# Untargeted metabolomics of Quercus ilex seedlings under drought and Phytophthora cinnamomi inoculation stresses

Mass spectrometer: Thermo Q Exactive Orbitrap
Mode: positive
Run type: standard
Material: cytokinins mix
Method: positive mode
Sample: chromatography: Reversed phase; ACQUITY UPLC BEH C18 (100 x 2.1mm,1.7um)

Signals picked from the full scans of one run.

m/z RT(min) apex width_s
209.0781 11.97 5.3e5 129
189.0431 11.97 4.2e5 84
156.0264 11.97 4.0e5 72
566.8369 11.97 3.5e5 8
397.2919 11.97 3.4e5 20
116.9717 11.97 3.3e5 9
269.1720 11.97 3.0e5 10
548.8369 11.97 2.9e5 5
98.9611 11.97 2.7e5 5
588.8187 11.97 2.7e5 7
186.9116 11.98 4.1e5 60
207.0988 11.98 3.6e5 10
228.9554 11.98 3.2e5 20
91.9798 11.99 4.1e5 78
237.0739 11.99 3.3e5 75
153.0700 11.99 3.3e5 13
214.9986 12.01 3.9e5 30
241.0677 12.01 3.2e5 10
116.9900 12.02 1.4e6 20
531.3858 12.02 3.5e5 7
281.1356 12.02 3.3e5 8
224.9269 12.02 2.8e5 5
504.8155 12.03 3.0e5 6
86.9555 12.03 2.8e5 11
205.0679 12.06 3.2e5 27
153.9481 12.06 3.2e5 10
429.3178 12.06 3.2e5 11
724.7939 12.06 3.2e5 8
352.8756 12.06 2.7e5 6
384.8565 12.07 3.7e5 9
170.9930 12.08 2.9e5 5
84.0806 12.10 4.2e5 19
89.9608 12.10 3.8e5 19
622.8411 12.11 6.7e5 104
215.0998 12.11 5.0e5 121
249.0641 12.11 4.1e5 6
167.0676 12.11 3.1e5 14
71.9880 12.12 2.8e5 5
334.8759 12.12 2.6e5 9
133.0296 12.14 7.6e5 13
349.1826 12.14 2.9e5 9
174.0319 12.15 3.4e5 5
271.1512 12.15 3.1e5 12
149.0060 12.16 1.4e6 43
289.9248 12.16 5.6e5 108
201.0365 12.16 3.2e5 12
412.8623 12.16 3.1e5 8
133.0292 12.17 8.4e5 12
176.9223 12.17 3.8e5 16
184.1022 12.17 2.9e5 6
180.9997 12.19 3.0e5 8
159.0625 12.19 2.6e5 5
149.0168 12.20 1.4e6 13
225.1092 12.20 9.4e5 148
690.8285 12.20 5.3e5 98
164.1278 12.20 5.3e5 108
314.8851 12.20 3.7e5 26
241.1042 12.20 3.7e5 46
238.9068 12.20 3.6e5 19
560.8204 12.20 3.2e5 9
628.8581 12.21 9.5e5 103
244.9007 12.21 5.8e5 70
136.0731 12.21 4.6e5 100
385.2917 12.23 3.7e5 22
383.2033 12.23 3.1e5 10
150.1275 12.24 4.0e5 13
116.9900 12.25 1.2e6 14
124.0755 12.25 3.7e5 8
237.1457 12.26 7.2e5 146
634.8751 12.26 6.7e5 109
335.2551 12.26 3.7e5 27
297.2397 12.26 3.6e5 21
71.9880 12.26 3.1e5 8
724.7932 12.26 3.1e5 6
229.1406 12.28 4.2e5 39
128.1431 12.28 4.0e5 21
249.1842 12.28 3.8e5 9
167.0311 12.28 3.5e5 9
106.9993 12.28 3.2e5 6
74.0680 12.28 3.2e5 14
256.8894 12.29 3.2e5 4
116.9910 12.30 1.2e6 6
202.9457 12.30 3.4e5 23
241.1407 12.32 6.1e5 102
243.1060 12.32 5.1e5 40
251.1249 12.32 4.4e5 135
156.9635 12.32 3.1e5 12
98.9611 12.32 3.1e5 9
116.9815 12.33 1.4e6 15
249.1093 12.34 8.6e5 147
452.8435 12.34 6.9e5 79
87.0775 12.34 4.5e5 10
249.0641 12.34 4.0e5 6
155.0316 12.34 3.4e5 5
113.0958 12.34 3.1e5 5
192.1592 12.34 2.9e5 9
201.0998 12.36 1.3e6 62
486.8665 12.36 1.2e6 115
322.8867 12.36 7.3e5 76
253.1406 12.36 6.6e5 113
197.1144 12.36 5.7e5 107
195.0986 12.36 4.9e5 131
152.0819 12.36 4.5e5 31
480.8495 12.36 4.1e5 30
341.2658 12.36 3.2e5 25
205.0679 12.36 2.8e5 5
301.1229 12.36 2.8e5 5
272.9440 12.37 1.1e6 122
138.0911 12.37 4.6e5 100
201.9865 12.38 3.3e5 11
171.1488 12.38 2.8e5 7
116.9900 12.40 1.4e6 5
327.1773 12.40 8.4e5 117
334.9145 12.40 4.0e5 12
164.0010 12.40 3.1e5 6
238.9069 12.40 2.6e5 9
102.0912 12.41 8.2e5 141
340.9315 12.41 5.4e5 113
702.8624 12.41 4.5e5 106
334.8758 12.41 3.9e5 18
153.9481 12.41 3.5e5 7
792.7808 12.41 3.0e5 6
504.8666 12.42 7.6e5 56
331.2084 12.42 4.0e5 31
560.8200 12.42 4.0e5 9
758.8159 12.42 3.8e5 96
144.0629 12.43 8.2e5 152
656.8058 12.43 4.0e5 16
269.1720 12.43 3.3e5 8
397.2919 12.43 3.3e5 12
133.0293 12.45 9.6e5 16
285.1670 12.45 4.8e5 92
231.0111 12.45 2.8e5 7
149.0170 12.46 1.2e6 11
170.9573 12.46 5.4e5 102
520.8310 12.46 4.8e5 52
328.1587 12.46 2.9e5 16
116.9903 12.47 1.5e6 4
261.1305 12.47 7.5e5 132
216.9222 12.47 5.8e5 136
106.9993 12.47 3.7e5 6
372.2164 12.47 2.9e5 6
223.1300 12.49 4.1e5 99
239.1250 12.50 8.4e5 150
176.9222 12.50 4.2e5 8
217.1042 12.51 1.4e6 136
103.1308 12.51 8.5e5 107
273.1669 12.51 5.1e5 85
136.1119 12.51 4.7e5 124
213.0730 12.51 3.6e5 101
127.0387 12.51 3.3e5 16
71.9880 12.51 3.1e5 8
563.4635 12.52 7.4e5 5
91.9798 12.52 4.3e5 40
172.0940 12.52 3.6e5 18
96.0417 12.52 2.9e5 6
560.8708 12.54 1.3e6 116
171.0737 12.54 9.3e5 133
312.8883 12.54 6.2e5 80
548.8370 12.54 4.6e5 4
267.0323 12.54 4.3e5 104
436.8789 12.55 1.0e6 71
133.0293 12.55 9.9e5 15
255.1561 12.55 9.6e5 124
346.8589 12.55 5.9e5 65
192.1592 12.55 3.1e5 8
589.4791 12.56 1.1e6 6
229.0680 12.56 5.8e5 147
259.0936 12.56 5.5e5 140
346.9097 12.56 4.4e5 6
155.0315 12.56 3.5e5 8
510.8326 12.56 3.4e5 16
124.9373 12.58 5.3e5 55
269.1356 12.58 4.3e5 91
212.1002 12.58 3.1e5 8
287.1323 12.59 1.0e6 126
225.1457 12.59 6.9e5 125
152.0819 12.59 4.6e5 37
656.8064 12.59 4.1e5 5
285.1669 12.59 4.0e5 7
171.1488 12.59 3.5e5 10
180.9996 12.59 3.3e5 13
205.0680 12.59 3.1e5 9
219.1074 12.59 3.1e5 9
257.1354 12.59 2.8e5 5
304.2993 12.60 1.0e6 32
169.0466 12.60 7.4e5 117
127.0476 12.60 5.3e5 92
86.9555 12.60 3.9e5 5
153.0699 12.60 3.5e5 25
724.7934 12.60 3.3e5 6
113.0958 12.60 3.2e5 6
385.2917 12.60 2.8e5 5
221.9376 12.62 4.9e5 102
281.1721 12.62 3.3e5 8
235.0099 12.62 3.1e5 8
383.2035 12.62 3.1e5 7
128.1431 12.63 4.1e5 20
335.2551 12.63 4.0e5 16
231.0837 12.63 3.6e5 9
199.0575 12.64 4.5e5 118
241.1042 12.64 3.7e5 14
116.9821 12.65 1.4e6 5
184.1693 12.65 1.1e6 120
209.1143 12.65 9.1e5 120
204.0557 12.65 7.7e5 149
217.0319 12.65 7.3e5 76
183.0624 12.65 6.9e5 121
442.8450 12.65 5.3e5 48
572.8539 12.65 4.6e5 38
269.1719 12.65 3.7e5 9
295.1875 12.65 2.8e5 10
368.8916 12.67 1.3e6 77
239.1612 12.67 1.0e6 154
130.1224 12.67 9.6e5 12
373.2053 12.67 7.4e5 133
160.0453 12.67 6.2e5 44
120.1016 12.67 4.6e5 36
588.8184 12.67 4.2e5 23
387.0561 12.67 3.5e5 9
210.0064 12.67 3.5e5 14
223.1664 12.67 3.1e5 8
213.1457 12.68 7.5e5 134
316.8694 12.68 4.3e5 66
164.0010 12.68 3.8e5 18
615.4283 12.69 1.3e6 3
621.4452 12.69 8.8e5 3
331.1583 12.69 6.8e5 115
220.9667 12.69 4.6e5 53
71.9880 12.69 3.7e5 4
150.1275 12.69 3.6e5 19
106.9993 12.69 3.4e5 15
590.5497 12.71 1.2e6 3
831.6100 12.71 8.8e5 3
412.8621 12.71 3.2e5 5
153.9481 12.71 3.1e5 5
136.9693 12.72 6.9e5 58
374.8579 12.72 6.1e5 56
170.9930 12.72 3.9e5 38
531.3858 12.72 2.8e5 5
369.1280 12.73 6.2e5 109
189.0431 12.73 5.0e5 14
316.2116 12.73 4.7e5 123
73.0132 12.73 4.4e5 62
647.5692 12.73 3.7e5 5
341.2658 12.73 3.5e5 8
124.0755 12.73 3.2e5 11
133.0293 12.74 1.3e6 23
403.1905 12.74 6.7e5 112
161.0562 12.74 4.9e5 75
346.9096 12.74 4.0e5 12
130.0554 12.74 3.3e5 5
169.0831 12.76 1.2e6 105
107.0369 12.76 9.2e5 55
167.0645 12.76 5.4e5 65
136.0730 12.76 4.4e5 17
229.1406 12.76 4.0e5 27
385.2918 12.76 3.7e5 7
278.9225 12.77 9.6e5 67
187.0937 12.77 8.0e5 108
233.1468 12.77 5.7e5 72
560.8199 12.77 5.6e5 32
217.0466 12.77 5.2e5 133
156.9635 12.77 4.0e5 7
297.2398 12.77 3.1e5 5
201.1192 12.78 1.4e6 102
430.8621 12.78 1.3e6 76
121.0526 12.78 9.6e5 67
184.1022 12.78 5.8e5 39
520.8309 12.78 5.3e5 25
143.0677 12.78 4.8e5 116
198.9849 12.78 4.6e5 34
243.1061 12.78 3.8e5 14
572.8032 12.78 3.8e5 7
311.2554 12.78 3.4e5 9
239.0884 12.80 5.0e5 123
236.9828 12.80 4.8e5 51
98.9611 12.80 3.2e5 10
554.8538 12.81 9.3e5 106
254.8990 12.81 7.8e5 74
162.0298 12.81 7.4e5 59
155.0315 12.81 5.3e5 19
335.2552 12.81 3.6e5 12
253.1769 12.82 5.6e5 111
80.9477 12.82 5.0e5 125
352.8756 12.82 4.9e5 47
510.8326 12.82 4.5e5 8
155.0535 12.84 6.9e5 127
201.1011 12.85 1.3e6 80
247.1022 12.85 9.9e5 49
273.1669 12.85 4.1e5 12
267.1926 12.85 3.9e5 22
383.2035 12.85 3.5e5 3
447.2166 12.85 3.4e5 7
267.1198 12.85 3.2e5 5
89.1152 12.86 5.1e5 93
281.1720 12.86 3.7e5 13
339.2355 12.86 3.5e5 9
271.1511 12.86 3.1e5 4
176.1278 12.87 1.3e6 12
75.0996 12.87 1.0e6 121
166.0640 12.87 9.8e5 67
120.0559 12.87 9.2e5 77
213.1091 12.87 8.2e5 131
498.8497 12.87 7.9e5 59
324.2164 12.87 7.2e5 52
489.2635 12.87 4.0e5 104
442.3002 12.87 3.8e5 11
647.5686 12.87 3.5e5 5
572.8032 12.87 3.3e5 8
315.0896 12.87 3.1e5 9
186.9116 12.89 4.4e5 41
204.9762 12.89 4.2e5 16
724.7933 12.89 3.6e5 9
83.0101 12.89 3.5e5 9
340.8928 12.90 1.3e6 69
504.8155 12.90 4.7e5 48
436.8279 12.90 4.6e5 53
591.2707 12.90 3.9e5 16
267.0321 12.90 3.9e5 15
138.0911 12.90 3.7e5 15
114.0397 12.90 3.7e5 54
104.1067 12.90 3.4e5 11
133.0386 12.91 9.6e5 63
284.8885 12.91 7.8e5 42
127.0726 12.91 5.3e5 120
123.0914 12.92 5.3e5 85
566.8372 12.92 5.0e5 54
237.0738 12.92 3.7e5 14
107.0369 12.94 9.0e5 7
193.0554 12.95 1.0e6 56
186.1178 12.95 7.1e5 61
157.0467 12.95 6.1e5 117
201.0730 12.95 5.8e5 134
267.1564 12.95 4.2e5 143
180.9035 12.95 4.1e5 8
285.1670 12.95 3.7e5 10
269.0968 12.96 1.3e6 98
199.0936 12.96 7.6e5 118
201.1220 12.96 6.9e5 85
87.0289 12.96 6.6e5 53
139.0634 12.96 6.2e5 94
129.0030 12.96 6.0e5 65
87.0775 12.96 4.9e5 8
147.0500 12.98 9.5e5 67
138.0665 12.98 6.1e5 46
102.0114 12.98 6.1e5 47
133.0396 12.99 1.2e6 74
152.0457 12.99 6.6e5 72
258.9264 13.00 9.7e5 65
591.4952 13.00 9.3e5 4
84.0806 13.00 5.2e5 38
86.0962 13.00 4.3e5 136
213.0730 13.00 4.0e5 17
356.8577 13.01 1.2e6 14
230.9658 13.01 8.7e5 12
256.8893 13.01 6.8e5 22
181.0831 13.01 5.9e5 132
113.0958 13.01 5.0e5 11
205.9874 13.03 1.3e6 65
233.0477 13.03 1.1e6 33
320.8966 13.03 9.8e5 12
424.8451 13.03 9.3e5 56
412.8621 13.03 9.1e5 10
492.8326 13.03 7.4e5 29
215.1249 13.03 6.8e5 130
193.1308 13.03 6.1e5 120
616.8244 13.03 5.6e5 10
174.0815 13.03 4.5e5 53
487.3599 13.03 4.2e5 5
153.0428 13.04 1.1e6 69
133.0301 13.04 9.7e5 18
170.0960 13.04 9.3e5 105
216.9791 13.04 9.0e5 62
480.8495 13.04 8.9e5 11
175.0252 13.04 8.3e5 55
201.0216 13.04 7.3e5 23
153.0789 13.04 7.0e5 49
334.8757 13.04 6.5e5 12
304.8945 13.04 4.9e5 116
174.0319 13.04 4.7e5 55
128.0554 13.04 4.0e5 22
178.0101 13.05 1.4e6 14
379.2296 13.05 7.3e5 41
366.9021 13.05 5.2e5 16
141.0021 13.05 4.9e5 18
376.9011 13.07 1.4e6 9
330.9408 13.07 1.4e6 13
130.9649 13.07 1.3e6 7
201.1174 13.07 1.1e6 34
156.0708 13.07 1.1e6 51
266.8885 13.07 1.0e6 9
344.8750 13.07 8.7e5 8
617.5108 13.07 8.7e5 8
211.0935 13.07 7.6e5 24
264.9541 13.07 7.4e5 11
185.0781 13.07 6.8e5 121
233.0866 13.07 6.7e5 34
210.0065 13.07 6.4e5 20
486.8153 13.07 4.5e5 5
